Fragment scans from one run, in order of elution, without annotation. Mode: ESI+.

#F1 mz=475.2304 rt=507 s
{475.2334, 1.000}
{457.2230, 0.079}
{443.2069, 0.069}
{431.2054, 0.057}
{399.1732, 0.047}
{387.2502, 0.043}
{327.1948, 0.049}
{309.1844, 0.053}
{283.1713, 0.031}
{259.1320, 0.033}
{241.1214, 0.033}
{231.0994, 0.032}
{187.1111, 0.050}
{179.1057, 0.045}
{177.0900, 0.042}
{141.0895, 0.032}
{133.1006, 0.039}
{121.1006, 0.048}

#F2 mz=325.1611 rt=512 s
{325.1615, 1.000}
{320.1062, 0.009}
{307.1678, 0.019}
{297.1846, 0.015}
{297.1503, 0.028}
{289.1775, 0.015}
{289.1428, 0.016}
{283.1331, 0.009}
{279.1738, 0.009}
{279.1366, 0.024}
{265.1593, 0.016}
{265.1213, 0.026}
{255.1368, 0.009}
{251.1429, 0.017}
{237.1271, 0.017}
{223.1118, 0.010}
{221.1188, 0.012}
{61.9063, 0.009}

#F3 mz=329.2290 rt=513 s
{329.2289, 1.000}
{311.1999, 0.013}
{311.1634, 0.023}
{301.1788, 0.008}
{297.1472, 0.010}
{293.1512, 0.008}
{283.1683, 0.026}
{283.1319, 0.011}
{269.1514, 0.026}
{269.1153, 0.014}
{268.2620, 0.036}
{255.1734, 0.008}
{255.1378, 0.012}
{251.1418, 0.008}
{241.1577, 0.010}
{241.1204, 0.008}
{225.1252, 0.008}
{98.9835, 0.020}

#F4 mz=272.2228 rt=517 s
{241.1785, 0.031}
{240.1948, 1.000}
{227.1996, 0.020}
{223.1688, 0.026}
{222.1838, 0.034}
{212.2000, 0.066}
{195.1735, 0.111}
{194.1895, 0.128}
{187.1472, 0.046}
{177.1631, 0.136}
{121.1005, 0.034}
{95.0849, 0.039}

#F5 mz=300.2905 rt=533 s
{300.2886, 1.000}
{104.0700, 0.044}

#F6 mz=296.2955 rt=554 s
{296.2931, 1.000}
{288.8943, 0.008}
{279.2307, 0.023}
{224.0150, 0.008}
{195.1828, 0.007}
{188.9656, 0.008}
{132.9018, 0.007}
{75.9931, 0.006}
{61.9372, 0.007}
{56.0161, 0.007}

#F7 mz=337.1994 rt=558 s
{337.1980, 1.000}
{309.1813, 0.009}
{301.2139, 0.007}
{301.1797, 0.006}
{279.1916, 0.010}
{277.1769, 0.012}
{277.1184, 0.005}
{253.1243, 0.006}
{209.1710, 0.012}
{184.9411, 0.009}
{173.1312, 0.006}
{169.0277, 0.016}
{159.1157, 0.006}
{151.1474, 0.008}
{139.0353, 0.009}
{121.1001, 0.008}
{109.1001, 0.008}
{95.0844, 0.006}

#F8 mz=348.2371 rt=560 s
{302.1373, 0.579}
{291.7798, 0.579}
{251.0455, 0.584}
{200.8591, 0.658}
{174.1192, 0.584}
{168.8903, 0.941}
{129.0530, 1.000}
{127.1275, 0.609}
{123.0795, 0.555}
{106.8866, 0.549}
{92.8568, 0.531}

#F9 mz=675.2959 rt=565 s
{675.2906, 1.000}
{608.7969, 0.071}
{603.2416, 0.205}
{515.2234, 0.175}
{461.1730, 0.374}
{437.2115, 0.189}
{383.1682, 0.253}
{349.1967, 0.232}
{293.1386, 0.139}
{274.1365, 0.070}
{234.8865, 0.065}
{209.1977, 0.073}
{198.7858, 0.070}
{168.9401, 0.073}
{141.0680, 0.068}
{128.9135, 0.065}
{117.0362, 0.067}
{62.0686, 0.059}

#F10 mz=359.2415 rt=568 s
{329.1747, 0.450}
{328.1138, 0.672}
{327.1565, 1.000}
{285.1492, 0.689}
{229.1232, 0.721}
{182.1629, 0.409}
{173.0948, 0.710}
{161.0941, 0.379}
{159.1167, 0.437}
{144.9114, 0.401}
{136.1824, 0.454}
{61.0362, 0.355}

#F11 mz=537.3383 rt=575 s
{537.3461, 1.000}
{505.2253, 0.026}
{299.3072, 0.056}
{282.2784, 0.140}
{281.2945, 0.035}
{232.9490, 0.040}
{174.1773, 0.024}
{154.1068, 0.022}
{126.1302, 0.024}
{96.1247, 0.022}
{89.8794, 0.020}
{81.0902, 0.020}
{78.0769, 0.025}
{71.8987, 0.021}

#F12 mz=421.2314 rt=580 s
{421.2258, 1.000}
{361.2340, 0.028}
{321.1423, 0.800}
{235.1286, 0.030}
{221.0540, 0.163}
{209.1135, 0.025}
{203.0435, 0.116}
{188.0063, 0.024}
{164.9909, 0.017}
{146.9810, 0.333}

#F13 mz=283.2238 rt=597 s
{283.2239, 1.000}
{265.1577, 0.014}
{265.1191, 0.008}
{255.1730, 0.018}
{255.1359, 0.009}
{241.1571, 0.009}
{241.1200, 0.008}
{223.1469, 0.018}
{223.1110, 0.008}
{205.1940, 0.008}
{195.7667, 0.006}
{183.1163, 0.006}
{163.1473, 0.007}
{135.1156, 0.009}
{123.1160, 0.009}
{121.1000, 0.006}
{109.1004, 0.009}
{95.0846, 0.013}

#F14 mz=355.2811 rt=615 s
{355.2817, 1.000}
{355.2450, 0.292}
{355.1978, 0.013}
{355.1592, 0.014}

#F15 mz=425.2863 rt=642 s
{425.2803, 1.000}
{409.9705, 0.014}
{404.2086, 0.016}
{399.8331, 0.022}
{369.2085, 0.030}
{365.1964, 0.047}
{351.2330, 0.015}
{349.3466, 0.014}
{327.1951, 0.040}
{291.0437, 0.016}
{278.8716, 0.014}
{264.3304, 0.015}
{238.0064, 0.015}
{153.0539, 0.017}
{95.0853, 0.022}
{81.0694, 0.014}
{73.9567, 0.014}
{55.9752, 0.014}

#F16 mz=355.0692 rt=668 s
{355.0662, 0.938}
{340.2072, 0.057}
{305.0001, 0.068}
{303.0191, 0.581}
{286.9883, 0.285}
{285.0082, 0.836}
{268.9770, 0.404}
{214.7791, 0.031}
{149.9928, 0.030}
{133.1036, 0.060}
{114.0727, 0.576}
{109.0684, 0.030}
{108.1445, 0.038}
{93.0360, 0.031}
{91.0567, 1.000}
{73.0468, 0.058}
{63.0326, 0.030}

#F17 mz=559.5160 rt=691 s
{559.5147, 1.000}
{371.1635, 0.009}

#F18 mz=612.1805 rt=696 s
{420.9921, 0.201}
{375.0770, 0.186}
{373.0787, 0.119}
{357.0666, 1.000}
{356.0693, 0.417}
{355.0686, 0.615}
{303.0187, 0.116}
{301.0583, 0.321}
{300.0609, 0.182}
{299.0606, 0.375}
{287.0093, 0.141}
{285.0082, 0.204}
{241.0910, 0.259}
{240.0948, 0.183}
{239.0940, 0.546}
{167.0548, 0.271}
{114.0728, 0.236}
{91.0568, 0.361}

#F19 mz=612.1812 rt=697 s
{420.9920, 0.203}
{375.0771, 0.198}
{373.0787, 0.116}
{357.0667, 1.000}
{356.0693, 0.382}
{355.0688, 0.606}
{303.0189, 0.119}
{301.0583, 0.335}
{300.0613, 0.168}
{299.0607, 0.394}
{287.0100, 0.142}
{285.0081, 0.209}
{241.0913, 0.252}
{240.0948, 0.181}
{239.0942, 0.579}
{167.0549, 0.297}
{114.0728, 0.245}
{91.0568, 0.349}

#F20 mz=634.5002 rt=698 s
{634.4990, 1.000}
{377.3198, 0.031}
{376.3168, 0.743}
{376.2767, 0.017}
{281.1710, 0.114}
{266.1717, 0.061}

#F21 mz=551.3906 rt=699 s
{551.3885, 1.000}
{547.1260, 0.005}
{515.3745, 0.010}
{501.0599, 0.005}
{495.2701, 0.013}
{383.1394, 0.006}
{359.7236, 0.005}
{233.8878, 0.005}
{231.9997, 0.006}
{164.1064, 0.006}
{148.9219, 0.005}
{93.0687, 0.006}
{81.0691, 0.005}

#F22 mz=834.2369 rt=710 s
{361.0249, 0.172}
{360.0305, 0.154}
{359.0269, 0.383}
{357.0670, 0.529}
{356.0692, 0.342}
{355.0685, 0.775}
{344.9766, 0.128}
{301.0566, 0.361}
{300.0613, 0.335}
{299.0600, 1.000}
{285.0090, 0.187}
{241.0895, 0.183}
{240.0948, 0.196}
{239.0937, 0.650}
{225.0416, 0.226}
{167.0550, 0.494}
{149.0445, 0.132}
{91.0567, 0.217}

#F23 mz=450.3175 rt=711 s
{450.3178, 0.833}
{404.3133, 0.114}
{376.3199, 0.033}
{360.3222, 1.000}
{358.3064, 0.260}
{145.9666, 0.023}
{50.0356, 0.034}

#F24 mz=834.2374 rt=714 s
{361.0240, 0.299}
{360.0266, 0.200}
{359.0265, 0.406}
{357.0659, 0.568}
{356.0686, 0.480}
{355.0682, 0.703}
{303.0190, 0.170}
{301.0575, 0.378}
{300.0612, 0.410}
{299.0604, 0.917}
{285.0069, 0.198}
{241.0909, 0.181}
{240.0945, 0.217}
{239.0938, 1.000}
{225.0417, 0.308}
{221.0831, 0.172}
{167.0545, 0.524}
{91.0567, 0.286}

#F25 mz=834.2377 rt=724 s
{361.0258, 0.281}
{360.0272, 0.195}
{359.0273, 0.410}
{357.0670, 0.554}
{356.0691, 0.417}
{355.0687, 0.813}
{301.0587, 0.433}
{300.0613, 0.353}
{299.0609, 1.000}
{285.0082, 0.212}
{241.0910, 0.233}
{240.0948, 0.208}
{239.0943, 0.886}
{225.0422, 0.269}
{221.0837, 0.156}
{167.0549, 0.570}
{149.0442, 0.156}
{91.0569, 0.227}

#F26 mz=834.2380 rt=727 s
{361.0245, 0.303}
{360.0266, 0.193}
{359.0269, 0.427}
{357.0667, 0.538}
{356.0693, 0.351}
{355.0683, 0.765}
{301.0579, 0.440}
{300.0609, 0.392}
{299.0604, 1.000}
{285.0081, 0.188}
{241.0906, 0.230}
{240.0946, 0.238}
{239.0939, 0.904}
{225.0419, 0.335}
{221.0833, 0.164}
{167.0546, 0.607}
{149.0441, 0.175}
{91.0567, 0.245}

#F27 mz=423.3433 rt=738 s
{423.3460, 1.000}
{360.8230, 0.078}
{295.9029, 0.093}
{231.1936, 0.077}
{205.9267, 0.073}
{199.1305, 0.116}
{197.1141, 0.067}
{164.9905, 0.072}
{115.8644, 0.070}
{103.0307, 0.066}
{80.0376, 0.065}
{76.0641, 0.067}

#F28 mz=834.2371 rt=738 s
{373.0791, 0.211}
{361.0252, 0.245}
{360.0266, 0.138}
{359.0269, 0.430}
{357.0661, 0.474}
{356.0691, 0.344}
{355.0688, 0.695}
{301.0581, 0.438}
{300.0613, 0.314}
{299.0602, 1.000}
{285.0080, 0.175}
{241.0911, 0.217}
{240.0948, 0.223}
{239.0939, 0.744}
{225.0422, 0.260}
{221.0831, 0.142}
{167.0548, 0.504}
{91.0566, 0.180}

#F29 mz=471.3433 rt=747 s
{471.3435, 1.000}
{432.0728, 0.042}
{414.3139, 0.041}
{386.1830, 0.097}
{372.4024, 0.045}
{315.1559, 0.143}
{260.2825, 0.046}
{231.9061, 0.044}
{179.2276, 0.042}
{177.0181, 0.043}
{127.0294, 0.046}
{120.0193, 0.045}
{106.0480, 0.041}
{92.0267, 0.043}
{77.0256, 0.041}
{68.0823, 0.041}
{65.0957, 0.042}
{53.9914, 0.042}

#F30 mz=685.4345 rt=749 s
{685.4329, 1.000}
{670.4062, 0.006}

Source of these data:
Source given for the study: environmental samples
Mass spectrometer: Q Exactive
Study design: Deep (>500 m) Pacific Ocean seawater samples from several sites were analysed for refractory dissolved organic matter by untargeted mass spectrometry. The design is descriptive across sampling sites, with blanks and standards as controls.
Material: deep seawater dissolved organic matter
Setting: GOSHIP cruise, Pacific, deep water (>500 m)
Title: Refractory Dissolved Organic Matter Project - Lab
